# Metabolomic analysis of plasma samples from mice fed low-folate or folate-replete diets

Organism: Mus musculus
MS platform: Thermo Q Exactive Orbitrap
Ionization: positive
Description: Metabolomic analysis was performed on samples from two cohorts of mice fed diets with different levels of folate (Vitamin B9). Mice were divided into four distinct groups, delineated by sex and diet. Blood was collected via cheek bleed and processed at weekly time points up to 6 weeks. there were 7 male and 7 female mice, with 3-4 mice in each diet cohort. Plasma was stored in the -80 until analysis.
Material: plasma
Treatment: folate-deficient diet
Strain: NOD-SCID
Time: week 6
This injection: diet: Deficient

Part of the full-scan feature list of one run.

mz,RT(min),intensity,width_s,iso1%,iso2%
85.076,0.16,2.3e6,5,-,-
149.023,0.16,2.0e6,11,-,-
124.087,0.20,3.1e6,15,-,-
112.087,0.28,8.6e5,11,-,-
124.087,0.40,3.1e6,33,-,-
149.023,0.40,2.0e6,10,-,-
95.060,0.40,8.6e5,21,-,-
149.023,0.50,2.0e6,8,-,-
85.076,0.56,1.4e6,5,-,-
112.087,0.58,9.5e5,19,-,-
95.060,0.64,8.7e5,7,-,-
85.076,0.71,1.6e6,5,-,-
149.023,0.77,1.9e6,7,-,-
95.060,0.81,9.1e5,13,-,-
112.087,0.83,7.7e5,13,-,-
95.060,0.95,9.1e5,19,-,-
73.065,1.01,1.1e6,32,-,-
149.023,1.03,2.0e6,9,-,-
112.087,1.03,1.0e6,13,-,-
85.076,1.05,1.9e6,6,-,-
117.091,1.05,7.7e5,65,-,-
124.087,1.09,3.4e6,35,-,-
149.023,1.13,2.0e6,6,-,-
149.023,1.23,2.1e6,10,-,-
89.060,1.27,1.3e6,35,-,-
146.980,1.29,1.9e6,34,-,-
95.060,1.31,9.6e5,15,-,-
112.087,1.31,9.5e5,13,-,-
149.023,1.37,2.0e6,5,-,-
85.076,1.37,9.5e5,5,-,-
904.589,1.51,3.7e6,8,49,22
627.534,1.53,4.1e6,7,44,13
885.366,1.53,3.6e6,8,58,19
902.393,1.53,3.5e6,8,54,16
84.508,1.53,1.7e6,5,-,-
84.283,1.53,1.7e6,5,-,-
887.563,1.53,1.5e6,8,49,-
599.503,1.53,1.1e6,7,-,-
869.371,1.53,1.0e6,8,56,-
876.557,1.53,8.1e5,9,53,-
125.000,1.55,1.9e6,5,-,-
820.583,1.55,7.5e5,21,-,-
87.175,1.57,2.2e6,5,-,-
830.568,1.57,2.0e6,15,47,-
764.520,1.57,1.1e6,15,43,-
792.588,1.57,9.8e5,19,-,-
740.521,1.57,8.6e5,10,42,-
806.568,1.59,7.9e7,16,52,-
780.552,1.59,8.9e6,16,44,-
832.584,1.59,7.1e6,15,56,-
87.399,1.59,4.3e6,6,-,-
89.618,1.59,3.9e6,16,-,-
804.552,1.59,2.6e6,15,43,-
87.063,1.59,2.3e6,19,-,-
733.556,1.59,2.0e6,22,-,-
89.729,1.59,2.0e6,15,-,-
735.572,1.59,1.2e6,24,-,-
578.437,1.59,1.1e6,8,66,-
636.478,1.59,1.1e6,7,65,-
87.397,1.59,9.0e5,9,-,-
549.417,1.59,8.4e5,9,61,-
665.499,1.59,8.0e5,10,68,-
758.567,1.61,2.5e8,22,46,-
782.568,1.61,9.5e7,19,49,-
810.599,1.61,4.0e7,23,52,-
84.284,1.61,1.2e7,12,-,-
756.552,1.61,7.4e6,19,51,-
84.396,1.61,5.5e6,9,-,-
86.951,1.61,4.8e6,15,-,-
84.283,1.61,3.3e6,13,-,-
125.000,1.61,2.8e6,9,-,-
607.458,1.61,1.3e6,8,69,-
86.950,1.61,1.3e6,15,-,-
87.287,1.61,1.2e6,14,-,-
92.732,1.61,1.1e6,20,-,-
744.553,1.61,1.1e6,21,51,-
89.616,1.61,1.0e6,16,-,-
746.568,1.61,1.0e6,21,47,-
796.582,1.61,1.0e6,19,56,-
90.177,1.61,9.5e5,21,-,-
89.842,1.61,8.4e5,15,-,-
854.565,1.61,7.9e5,15,-,-
784.582,1.63,6.0e7,21,44,-
834.599,1.63,2.4e7,21,52,22
772.583,1.63,2.9e6,20,52,-
90.066,1.63,1.9e6,17,-,-
701.558,1.63,1.6e6,25,41,-
838.628,1.63,1.2e6,27,-,-
794.603,1.63,1.1e6,20,-,-
768.551,1.63,9.8e5,14,41,-
759.499,1.63,7.4e5,21,-,-
786.598,1.65,1.0e8,27,48,-
760.581,1.65,9.2e7,23,39,-
732.553,1.65,4.4e6,21,-,-
703.573,1.65,3.7e6,28,-,-
84.508,1.65,3.1e6,18,-,-
84.620,1.65,1.5e6,10,-,-
758.639,1.65,1.5e6,13,55,-
399.250,1.67,4.2e6,14,20,-
310.310,1.67,1.4e6,17,25,-
